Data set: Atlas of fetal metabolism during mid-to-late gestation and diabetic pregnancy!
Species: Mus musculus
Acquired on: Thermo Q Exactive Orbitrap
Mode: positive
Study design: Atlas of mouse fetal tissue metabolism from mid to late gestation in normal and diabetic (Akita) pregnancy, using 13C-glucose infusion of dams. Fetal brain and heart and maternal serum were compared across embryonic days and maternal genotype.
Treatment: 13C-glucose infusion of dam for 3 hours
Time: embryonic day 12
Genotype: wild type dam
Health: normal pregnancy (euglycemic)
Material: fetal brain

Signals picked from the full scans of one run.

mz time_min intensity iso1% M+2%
206.0800 3.17 5.7e4 - -
134.0806 3.17 5.7e4 - -
165.0855 3.17 4.1e4 - -
220.0993 3.17 2.1e4 - -
252.0471 3.17 1.9e4 - -
272.1486 3.17 1.2e4 - -
220.1125 3.22 1.7e5 25 -
258.0724 3.22 1.1e5 - -
184.0960 3.22 8.0e4 - -
151.0607 3.22 5.9e4 - -
217.0811 3.22 4.3e4 - -
220.0286 3.22 4.1e4 - -
212.1148 3.22 4.0e4 - -
220.0917 3.22 3.2e4 - -
169.1328 3.22 1.7e4 - -
242.1377 3.22 1.6e4 - -
346.0718 3.22 1.6e4 - -
225.1221 3.22 1.5e4 - -
216.1586 3.22 1.4e4 - -
453.1852 3.28 1.1e5 17 -
220.1057 3.28 8.1e4 - -
461.2080 3.28 7.6e4 - -
220.1280 3.28 5.9e4 - -
324.0897 3.28 4.7e4 - -
212.0729 3.28 4.1e4 - -
220.1312 3.28 3.1e4 - -
220.1420 3.28 2.9e4 - -
203.1018 3.28 2.7e4 - -
324.1829 3.28 2.7e4 - -
98.0230 3.28 1.9e4 - -
212.1353 3.28 1.8e4 - -
220.1610 3.28 1.7e4 - -
281.2935 3.33 5.7e4 - -
274.1636 3.33 2.8e4 - -
264.0804 3.33 2.4e4 - -
405.1973 3.33 1.5e4 - -
238.1789 3.33 1.4e4 - -
464.2035 3.38 4.3e4 - -
256.1167 3.38 2.4e4 - -
238.0911 3.38 1.4e4 - -
225.1336 3.38 1.3e4 - -
246.1131 3.44 7.0e4 - -
150.1118 3.44 5.5e4 - -
479.1895 3.44 4.8e4 28 -
271.1124 3.44 2.8e4 - -
434.0363 3.44 1.8e4 - -
462.2112 3.44 1.6e4 - -
272.1161 3.44 1.5e4 - -
323.0936 3.44 1.3e4 - -
97.0397 3.44 1.2e4 - -
270.1797 3.44 1.1e4 - -
202.1064 3.49 2.1e5 10 -
323.1794 3.49 1.8e5 - -
220.1082 3.49 8.4e4 - -
245.1483 3.49 5.3e4 - -
178.0524 3.49 4.1e4 - -
220.1024 3.49 2.9e4 - -
390.2213 3.49 2.8e4 - -
218.1016 3.49 2.3e4 - -
273.1193 3.49 2.3e4 - -
245.0940 3.49 2.2e4 - -
257.1116 3.49 1.8e4 - -
346.1590 3.49 1.8e4 - -
290.2673 3.49 1.7e4 - -
269.0995 3.49 1.5e4 - -
245.1169 3.49 1.3e4 - -
258.1071 3.54 2.2e5 12 -
114.0547 3.54 1.5e5 - -
220.0804 3.54 8.5e4 - -
90.0551 3.54 7.8e4 - -
220.2036 3.54 3.2e4 - -
314.0899 3.54 2.1e4 - -
182.0473 3.54 2.1e4 - -
220.0715 3.54 2.0e4 - -
191.0476 3.54 1.8e4 - -
173.0914 3.54 1.6e4 - -
182.1015 3.54 1.6e4 - -
81.0450 3.54 1.4e4 - -
211.1684 3.54 1.4e4 - -
122.0597 3.54 1.3e4 - -
276.1249 3.54 1.3e4 - -
142.0856 3.60 8.5e4 - -
182.0553 3.60 5.8e4 - -
192.0857 3.60 5.5e4 - -
234.9812 3.60 5.0e4 - -
135.0750 3.60 3.7e4 - -
211.9953 3.60 3.5e4 - -
446.0678 3.60 3.1e4 - -
200.0910 3.60 2.1e4 - -
126.0215 3.60 2.1e4 - -
162.9970 3.60 1.8e4 - -
156.0648 3.60 1.5e4 - -
308.0893 3.60 1.3e4 - -
279.1000 3.60 1.3e4 - -
300.1189 3.60 1.3e4 - -
146.0805 3.65 1.8e5 10 -
160.0961 3.65 1.3e5 - -
168.0317 3.65 1.1e5 - -
242.1115 3.65 5.0e4 - -
171.0756 3.65 4.6e4 - -
190.0136 3.65 3.4e4 - -
401.1001 3.65 3.0e4 - -
355.1701 3.65 2.9e4 - -
213.0513 3.65 2.8e4 - -
136.0441 3.65 2.4e4 - -
208.0630 3.65 1.9e4 - -
274.2725 3.65 1.4e4 - -
205.1175 3.65 1.4e4 - -
170.0384 3.65 1.4e4 - -
246.1436 3.65 1.3e4 - -
129.0654 3.65 1.3e4 - -
415.2088 3.65 1.3e4 - -
212.0900 3.70 1.5e5 - -
258.1686 3.70 9.4e4 - -
313.1739 3.70 5.9e4 - -
220.1545 3.70 5.6e4 - -
137.0583 3.70 5.1e4 - -
186.0751 3.70 3.4e4 - -
166.0770 3.70 3.1e4 - -
215.1017 3.70 2.1e4 - -
302.1369 3.70 1.6e4 - -
139.0417 3.70 1.6e4 - -
192.1666 3.70 1.3e4 - -
215.1380 3.75 1.2e5 - -
101.0709 3.75 4.6e4 - -
333.1748 3.75 3.5e4 - -
228.2674 3.75 3.4e4 - -
347.1476 3.75 2.8e4 - -
136.0788 3.75 2.5e4 - -
185.0567 3.75 2.5e4 - -
231.1422 3.75 1.7e4 - -
253.0918 3.75 1.3e4 - -
506.2334 3.75 1.2e4 - -
192.0679 3.81 2.0e5 8 -
210.1327 3.81 1.6e5 9 -
146.1169 3.81 5.3e4 - -
115.0863 3.81 4.0e4 - -
114.0791 3.81 3.8e4 - -
214.0497 3.81 1.8e4 - -
114.0982 3.81 1.4e4 - -
198.0423 3.81 1.3e4 - -
169.0851 3.81 1.3e4 - -
276.1791 3.86 1.8e5 17 16
141.0652 3.86 9.0e4 - -
325.1520 3.86 8.4e4 - -
180.0317 3.86 6.0e4 - -
271.2728 3.86 4.6e4 - -
136.0477 3.86 3.0e4 - -
413.1213 3.86 2.8e4 - -
242.1566 3.86 2.6e4 - -
126.0657 3.86 2.3e4 - -
302.3037 3.86 1.7e4 - -
180.0859 3.86 1.6e4 - -
184.0571 3.86 1.4e4 - -
406.1614 3.86 1.3e4 - -
157.1216 3.86 1.3e4 - -
166.1096 3.92 1.6e5 - -
166.0928 3.92 1.5e5 - -
166.1420 3.92 8.6e4 - -
237.0857 3.92 8.2e4 - -
152.0369 3.92 7.0e4 - -
385.1948 3.92 6.7e4 - -
166.0993 3.92 5.2e4 - -
276.1943 3.92 4.5e4 - -
115.0630 3.92 4.4e4 - -
181.0518 3.92 3.7e4 - -
212.1140 3.92 3.3e4 - -
171.1369 3.92 3.2e4 - -
149.0800 3.92 3.2e4 - -
227.1237 3.92 2.4e4 - -
339.1392 3.92 2.3e4 - -
355.0914 3.92 2.2e4 - -
114.0694 3.92 2.0e4 - -
262.1917 3.92 1.8e4 - -
212.1480 3.92 1.4e4 - -
114.0723 3.92 1.2e4 - -
228.2310 3.97 1.6e5 16 -
404.2158 3.97 1.1e5 27 -
331.1631 3.97 8.3e4 - -
167.0828 3.97 7.6e4 - -
188.0672 3.97 7.4e4 - -
103.0542 3.97 7.1e4 - -
149.0591 3.97 6.8e4 - -
526.2158 3.97 5.4e4 24 -
229.1534 3.97 5.0e4 - -
505.2310 3.97 4.8e4 - -
118.0649 3.97 4.6e4 - -
190.0854 3.97 3.9e4 - -
447.3567 3.97 3.8e4 - -
131.0487 3.97 3.8e4 - -
326.1441 3.97 3.6e4 - -
336.1904 3.97 3.1e4 - -
212.1075 3.97 3.1e4 - -
114.0618 3.97 2.8e4 - -
152.0560 3.97 2.8e4 - -
294.1531 3.97 2.6e4 - -
365.2049 3.97 2.4e4 - -
437.1672 3.97 2.3e4 - -
91.0537 3.97 2.1e4 - -
207.1121 3.97 2.0e4 - -
548.2936 3.97 1.9e4 - -
254.1221 3.97 1.9e4 - -
423.0818 3.97 1.8e4 - -
244.0623 3.97 1.8e4 - -
158.1383 3.97 9.6e3 - -
166.0782 4.02 1.6e5 - -
210.0493 4.02 9.3e4 - -
332.1682 4.02 8.4e4 - -
573.1707 4.02 2.4e4 - -
421.1355 4.02 2.4e4 - -
120.0769 4.02 2.1e4 - -
185.0913 4.02 1.3e4 - -
353.2051 4.02 1.3e4 - -
171.0879 4.02 1.3e4 - -
226.0230 4.02 1.1e4 - -
298.1129 4.07 2.1e5 12 -
241.1532 4.07 1.9e5 - -
166.0596 4.07 5.5e4 - -
166.0913 4.07 5.5e4 - -
227.1377 4.07 4.7e4 - -
361.1371 4.07 4.4e4 - -
239.1011 4.07 3.2e4 - -
380.1892 4.07 2.7e4 - -
248.0628 4.07 2.2e4 - -
352.1218 4.07 2.1e4 - -
330.0577 4.07 2.0e4 - -
114.0335 4.07 1.8e4 - -
138.0544 4.07 1.8e4 - -
189.0724 4.13 2.2e5 - -
362.0838 4.13 1.7e5 16 -
158.0805 4.13 9.5e4 - -
258.0796 4.13 8.0e4 - -
252.1236 4.13 7.5e4 - -
174.0752 4.13 3.5e4 - -
164.0368 4.13 3.3e4 - -
324.1270 4.13 2.7e4 - -
329.0823 4.13 2.6e4 - -
270.1531 4.13 2.5e4 - -
150.0755 4.13 2.5e4 - -
269.0729 4.13 2.5e4 - -
302.1583 4.13 2.4e4 - -
201.1225 4.13 2.3e4 - -
487.2193 4.13 2.0e4 - -
320.0946 4.13 1.4e4 - -
166.0490 4.13 1.3e4 - -
211.8477 4.13 1.3e4 - -
119.0700 4.18 1.4e5 - -
159.0620 4.18 8.2e4 - -
176.0909 4.18 5.3e4 - -
298.1651 4.18 4.7e4 - -
281.1387 4.18 4.7e4 - -
200.1272 4.18 4.2e4 - -
114.0800 4.18 2.6e4 - -
255.1332 4.18 2.5e4 - -
212.0522 4.18 2.4e4 - -
251.1271 4.18 2.3e4 - -
139.0972 4.18 2.0e4 - -
247.0911 4.18 1.9e4 - -
104.0822 4.18 1.2e4 - -
302.1230 4.24 9.7e4 - -
231.1068 4.24 4.4e4 - -
101.0597 4.24 3.6e4 - -
254.1388 4.24 3.2e4 - -
167.0365 4.24 1.6e4 - -
137.0978 4.24 1.6e4 - -
412.2322 4.29 3.3e4 - -
137.0262 4.29 3.3e4 - -
301.1690 4.29 1.8e4 - -
168.0759 4.35 1.5e5 - -
212.1286 4.35 1.2e5 - -
212.0834 4.35 1.2e5 - -
212.0614 4.35 1.1e5 - -
132.0606 4.35 8.0e4 - -
268.1739 4.35 7.7e4 - -
212.1109 4.35 7.7e4 - -
132.1129 4.35 5.7e4 - -
215.0933 4.35 5.1e4 - -
132.1094 4.35 3.7e4 - -
350.1426 4.35 3.1e4 - -
138.0423 4.35 3.0e4 - -
372.1470 4.35 2.6e4 - -
492.2315 4.35 2.4e4 - -
274.1745 4.35 2.2e4 - -
356.1524 4.35 1.6e4 - -
132.1059 4.40 1.4e5 - -
200.2365 4.40 1.1e5 18 -
133.0985 4.40 1.1e5 - -
212.1045 4.40 9.7e4 - -
222.1064 4.40 8.9e4 - -
298.1842 4.40 8.9e4 - -
212.1024 4.40 8.1e4 - -
132.1164 4.40 7.6e4 - -
129.1019 4.40 7.0e4 - -
148.0960 4.40 7.0e4 - -
132.0890 4.40 5.3e4 - -
197.9800 4.40 4.6e4 - -
176.0651 4.40 3.8e4 - -
253.1279 4.40 3.6e4 - -
601.3312 4.40 3.6e4 - -
193.1327 4.40 2.9e4 - -
180.1011 4.40 2.7e4 - -
212.1373 4.40 2.5e4 - -
178.0853 4.40 2.4e4 - -
255.2165 4.40 2.4e4 - -
133.0788 4.40 2.3e4 - -
307.1493 4.40 2.0e4 - -
144.0890 4.40 1.7e4 - -
204.1412 4.45 2.1e5 - -
192.0645 4.45 1.9e5 - -
370.2315 4.45 1.9e5 20 -
420.1773 4.45 1.2e5 - -
198.0863 4.45 7.7e4 - -
197.1122 4.45 7.6e4 - -
382.1983 4.45 7.0e4 - -
186.0865 4.45 6.9e4 - -
307.0917 4.45 6.3e4 - -
175.9979 4.45 4.1e4 - -
387.0842 4.45 4.1e4 - -
128.0702 4.45 3.3e4 - -
174.0540 4.45 2.9e4 - -
326.1791 4.45 2.2e4 - -
132.1175 4.51 2.3e5 - -
132.0972 4.51 2.2e5 - -
231.0728 4.51 2.1e5 - -
76.0760 4.51 1.8e5 - -
132.1066 4.51 1.7e5 - -
132.0961 4.51 1.6e5 - -
132.0861 4.51 1.6e5 - -
130.0493 4.51 1.5e5 - -
204.0838 4.51 1.2e5 - -
241.0782 4.51 9.9e4 20 -
350.1902 4.51 5.6e4 - -
136.0750 4.51 5.6e4 - -
165.0855 4.51 5.4e4 - -
248.1684 4.51 5.1e4 - -
409.0662 4.51 4.9e4 - -
100.1107 4.51 4.6e4 - -
173.1276 4.51 4.4e4 - -
258.0933 4.51 4.2e4 - -
206.0881 4.51 3.6e4 - -
210.0779 4.51 3.1e4 - -
416.2037 4.51 2.9e4 - -
141.1128 4.51 2.9e4 - -
152.0699 4.51 2.8e4 - -
233.1123 4.51 2.2e4 - -
204.1022 4.56 2.2e5 15 22
204.1089 4.56 2.1e5 - -
200.1751 4.56 2.1e5 16 -
204.2001 4.56 1.9e5 - -
204.1437 4.56 1.7e5 - -
204.1376 4.56 1.5e5 - -
204.0427 4.56 1.4e5 - -
145.0489 4.56 1.3e5 - -
159.0270 4.56 1.3e5 - -
240.1079 4.56 1.2e5 - -
342.3093 4.56 8.0e4 - -
102.0905 4.56 6.6e4 - -
100.1113 4.56 6.3e4 - -
204.3562 4.56 6.2e4 - -
102.0661 4.56 5.8e4 - -
126.0771 4.56 5.7e4 - -
514.3091 4.56 5.7e4 - -
144.1199 4.56 4.2e4 - -
413.3711 4.56 4.0e4 - -
147.0555 4.56 2.7e4 - -
106.0861 4.56 2.6e4 - -
85.0279 4.61 2.3e5 - -
187.1070 4.61 1.2e5 - -
132.1421 4.61 9.0e4 - -
190.0815 4.61 6.4e4 - -
134.1080 4.61 4.8e4 - -
122.0686 4.61 4.2e4 - -
244.0883 4.61 3.6e4 - -
393.1492 4.61 2.5e4 - -
132.0844 4.67 2.3e5 - -
204.1060 4.67 1.9e5 18 25
204.0466 4.67 1.7e5 - -
186.1116 4.67 1.5e5 - -
204.1612 4.67 1.3e5 - -
211.0678 4.67 9.5e4 - -
205.1553 4.67 9.1e4 - -
154.9894 4.67 8.7e4 - -
132.1081 4.67 8.0e4 - -
535.2398 4.67 5.8e4 - -
175.0008 4.67 3.8e4 - -
413.1386 4.67 3.3e4 - -
321.0402 4.67 3.1e4 - -
121.0566 4.67 2.6e4 - -
204.0807 4.72 1.4e5 - -
217.1169 4.72 8.9e4 - -
159.0757 4.72 2.9e4 - -
206.1682 4.72 2.8e4 - -
325.1412 4.72 2.1e4 - -
193.0938 4.77 1.8e5 - -
392.1462 4.77 1.4e5 - -
132.1189 4.77 1.4e5 - -
118.0666 4.77 8.9e4 - -
320.1796 4.77 7.8e4 - -
286.0950 4.77 6.8e4 - -
118.0496 4.77 6.0e4 - -
